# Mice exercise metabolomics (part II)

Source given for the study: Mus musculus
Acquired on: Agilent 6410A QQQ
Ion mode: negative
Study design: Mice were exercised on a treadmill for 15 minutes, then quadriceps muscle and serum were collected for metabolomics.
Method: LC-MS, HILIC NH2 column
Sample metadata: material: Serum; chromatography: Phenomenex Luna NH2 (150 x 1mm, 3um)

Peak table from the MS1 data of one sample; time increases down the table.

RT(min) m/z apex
8.36 1074.109 1.4e3
8.39 1037.066 2.0e3
8.39 190.053 1.7e3
8.41 299.102 2.1e3
8.41 288.978 1.2e3
8.44 336.080 1.1e3
8.46 253.215 1.5e3
8.46 119.976 1.3e3
8.46 187.099 1.0e3
8.47 787.036 3.3e3
8.47 125.111 1.1e3
8.47 1059.050 1.0e3
8.49 648.044 1.9e3
8.49 920.060 1.1e3
8.51 396.018 2.2e3
8.51 1168.091 2.1e3
8.51 206.010 2.0e3
8.51 774.047 1.2e3
8.52 784.490 1.0e3
8.54 173.118 2.3e3
8.54 1043.074 2.3e3
8.54 269.246 1.4e3
8.56 74.025 1.7e3
8.56 539.004 1.6e3
8.56 214.144 1.0e3
8.57 918.059 3.1e3
8.57 265.047 1.8e3
8.57 809.019 1.7e3
8.57 934.034 1.3e3
8.57 230.984 1.1e3
8.61 793.044 3.6e3
8.61 558.989 2.2e3
8.61 288.975 1.5e3
8.61 545.003 1.4e3
8.61 417.074 1.3e3
8.61 269.243 1.0e3
8.62 164.002 1.5e3
8.62 144.066 1.1e3
8.64 758.469 1.8e3
8.66 668.029 1.7e3
8.66 209.069 1.1e3
8.67 773.489 3.1e3
8.67 759.475 2.5e3
8.69 433.974 2.1e3
8.69 129.094 2.0e3
8.71 286.104 1.5e3
8.71 580.973 1.4e3
8.71 357.138 1.3e3
8.71 284.267 1.2e3
8.72 147.067 1.9e3
8.74 564.997 1.9e3
8.74 231.092 1.1e3
8.74 136.937 1.0e3
8.76 455.030 1.7e3
8.76 586.051 1.2e3
8.77 281.248 2.5e3
8.77 109.042 2.1e3
8.77 178.020 2.0e3
8.79 314.044 2.0e3
8.79 373.186 1.1e3
8.81 208.070 2.5e3
8.81 746.469 1.6e3
8.81 774.495 1.2e3
8.81 173.046 1.0e3
8.82 607.107 1.3e3
8.84 329.091 3.7e3
8.84 760.987 3.6e3
8.84 357.142 2.0e3
8.84 481.169 1.5e3
8.84 130.998 1.1e3
8.84 333.159 1.0e3
8.86 460.111 3.7e3
8.86 335.098 2.1e3
8.86 476.084 1.7e3
8.86 746.972 1.4e3
8.86 273.127 1.2e3
8.87 129.056 2.3e3
8.89 118.054 3.2e3
8.89 346.123 2.8e3
8.89 183.020 2.1e3
8.89 263.034 1.7e3
8.91 335.103 2.4e3
8.91 259.124 1.4e3
8.92 263.037 1.6e3
8.92 294.059 1.3e3
8.92 117.060 1.0e3
8.94 407.199 1.1e3
8.94 343.097 1.1e3
8.94 389.196 1.0e3
8.96 256.240 2.5e3
8.96 115.081 1.9e3
8.96 345.159 1.3e3
8.96 277.135 1.3e3
8.96 333.163 1.1e3
8.97 259.121 1.6e3
8.99 284.270 1.3e3
8.99 373.192 1.2e3
9.01 253.218 2.0e3
9.01 209.072 1.3e3
9.02 215.094 1.6e3
